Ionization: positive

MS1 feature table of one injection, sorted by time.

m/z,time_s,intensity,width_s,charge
782.557,239,7.3e3,2,-
646.615,239,6.0e3,2,-
642.369,239,5.9e3,1,-
622.373,239,5.5e3,2,-
517.493,239,5.4e3,2,-
641.637,239,5.6e4,2,-
651.900,239,4.2e4,2,-
645.647,239,2.6e4,2,2
525.127,239,2.5e4,2,-
521.523,239,2.1e4,2,-
642.867,239,1.2e4,2,-
525.296,239,1.0e4,2,-
655.878,239,8.1e3,2,2
851.147,239,7.3e3,2,-
633.366,239,6.2e3,2,-
527.099,239,6.0e3,1,-
521.896,239,5.5e3,2,-
524.527,240,6.7e4,2,-
523.738,240,6.3e4,2,-
650.665,240,5.9e4,2,-
860.531,240,5.6e4,2,3
524.930,240,5.1e4,2,-
652.393,240,5.0e4,3,2
523.534,240,4.9e4,2,-
525.520,240,4.6e4,2,-
645.905,240,4.2e4,1,-
523.939,240,4.1e4,2,-
862.186,240,3.9e4,2,3
520.331,240,3.6e4,2,-
521.322,240,3.4e4,2,-
525.924,240,3.0e4,1,-
521.120,240,2.8e4,2,-
520.129,240,2.5e4,2,-
520.531,240,2.1e4,2,-
524.137,240,1.7e4,2,-
647.143,240,1.5e4,2,-
653.876,240,1.5e4,2,-
637.389,240,1.5e4,2,-
863.833,240,1.4e4,1,3
647.394,240,1.1e4,2,-
526.294,240,6.8e3,2,-
532.343,240,7.1e4,2,-
661.673,240,6.8e4,1,-
875.208,240,6.7e4,2,3
534.329,240,5.9e4,2,-
532.741,240,5.8e4,2,-
662.906,240,4.7e4,2,2
876.865,240,4.6e4,3,3
530.127,240,4.5e4,2,1
534.726,240,4.5e4,2,-
533.932,240,3.8e4,2,-
529.926,240,3.5e4,2,-
528.939,240,2.9e4,2,-
657.164,240,2.9e4,2,-
529.338,240,2.7e4,2,-
534.926,240,1.7e4,2,-
522.318,240,1.5e4,1,-
653.625,240,1.4e4,2,2
667.382,240,1.2e4,2,-
655.127,240,1.1e4,2,-
666.633,240,1.1e4,2,-
879.515,240,8.2e3,1,-
657.627,240,6.4e3,1,-
653.374,240,6.0e3,1,-
535.904,240,5.7e3,1,-
527.495,240,5.2e3,1,-
672.678,240,7.3e4,2,-
534.528,240,6.8e4,2,-
892.201,240,5.5e4,2,-
538.927,240,5.1e4,2,1
673.915,240,5.1e4,2,-
656.914,240,4.6e4,2,-
529.139,240,4.4e4,2,-
667.917,240,4.4e4,2,-
538.728,240,3.9e4,2,-
537.740,240,3.5e4,2,-
656.654,240,3.1e4,2,-
667.664,240,3.0e4,2,2
530.327,240,2.5e4,1,-
532.941,240,2.3e4,2,-
648.393,240,2.2e4,2,-
675.158,240,1.9e4,2,-
664.879,240,1.5e4,2,-
664.630,240,1.4e4,2,-
880.161,240,1.4e4,1,3
538.509,240,1.4e4,2,-
666.383,240,1.3e4,2,-
534.104,240,1.1e4,2,-
677.644,240,1.0e4,1,-
535.103,240,9.9e3,2,-
884.882,240,9.1e3,1,-
208.943,240,5.9e3,81,-
674.659,241,7.3e4,2,-
674.408,241,5.8e4,2,2
537.940,241,5.3e4,2,-
551.549,241,5.0e4,2,-
538.139,241,3.5e4,2,-
544.326,241,3.4e4,2,-
892.537,241,3.0e4,2,-
893.519,241,2.8e4,2,-
895.173,241,2.7e4,2,-
675.889,241,2.1e4,2,-
659.402,241,2.1e4,2,-
895.505,241,2.0e4,2,-
893.858,241,2.0e4,2,-
563.338,241,1.8e4,2,-
675.638,241,1.8e4,2,2
677.391,241,1.7e4,2,-
533.131,241,1.6e4,3,-
543.911,241,1.3e4,2,-
548.307,241,1.2e4,2,-
685.415,241,6.3e4,2,-
546.746,241,5.7e4,2,-
906.212,241,5.2e4,2,3
684.922,241,4.9e4,2,-
550.552,241,4.7e4,2,-
678.924,241,4.6e4,2,-
546.947,241,4.2e4,2,-
547.936,241,3.3e4,2,-
552.916,241,3.1e4,2,1
909.845,241,2.6e4,2,3
678.672,241,2.6e4,2,-
686.896,241,2.4e4,2,-
687.145,241,1.8e4,2,-
686.168,241,1.8e4,2,-
552.714,241,1.5e4,2,-
557.115,241,1.4e4,2,-
549.515,241,1.3e4,2,-
556.540,242,6.9e4,1,-
695.926,242,6.5e4,2,2
920.889,242,6.2e4,2,3
699.148,242,3.9e4,2,2
690.183,242,3.8e4,2,-
697.901,242,3.4e4,2,1
924.189,242,3.0e4,2,3
550.743,242,2.9e4,2,-
697.652,242,2.7e4,2,2
688.145,242,2.6e4,2,-
688.398,242,2.5e4,2,1
564.923,242,2.4e4,2,-
697.166,242,2.4e4,2,-
573.725,242,2.2e4,2,-
572.143,242,2.2e4,2,-
562.319,242,1.6e4,2,-
561.518,242,1.5e4,2,-
706.935,242,6.4e4,2,-
935.563,242,6.3e4,2,3
565.146,242,5.9e4,2,-
700.935,242,5.7e4,2,-
564.556,242,5.1e4,2,-
570.150,242,4.8e4,2,-
564.154,242,4.8e4,2,-
565.546,242,4.5e4,2,-
556.337,242,4.4e4,2,-
570.527,242,4.0e4,1,-
939.193,242,3.8e4,2,-
700.682,242,3.6e4,2,-
699.405,242,3.1e4,2,-
580.951,242,2.9e4,3,-
570.926,242,2.9e4,2,-
939.530,242,2.8e4,2,-
554.139,242,2.6e4,2,-
922.540,242,2.5e4,2,3
708.656,242,2.4e4,2,2
702.176,242,2.4e4,1,-
554.340,242,1.7e4,1,-
565.920,242,1.6e4,2,-
567.323,242,1.3e4,1,-
717.939,242,6.7e4,2,2
950.240,242,6.3e4,2,3
573.362,242,6.3e4,2,-
707.426,242,6.0e4,2,2
570.742,242,5.5e4,2,-
710.158,242,4.9e4,2,2
559.546,242,3.8e4,3,-
953.867,242,3.5e4,2,3
578.154,242,3.5e4,2,-
710.405,242,3.3e4,2,1
708.907,242,3.2e4,2,1
708.178,242,2.8e4,2,-
582.532,242,2.6e4,2,-
581.532,242,2.3e4,2,-
570.324,242,2.2e4,2,1
571.126,242,2.0e4,1,-
572.727,242,2.0e4,2,-
951.888,242,1.9e4,2,-
574.725,242,1.6e4,2,-
575.928,242,1.5e4,1,-
703.154,242,1.3e4,2,-
582.753,243,6.1e4,2,-
578.952,243,5.6e4,1,-
572.960,243,5.6e4,2,-
574.354,243,5.1e4,2,-
711.940,243,5.0e4,2,-
586.964,243,5.0e4,2,-
721.161,243,4.8e4,2,2
721.414,243,4.3e4,2,-
568.352,243,4.3e4,2,-
591.356,243,4.1e4,2,-
719.181,243,3.2e4,2,-
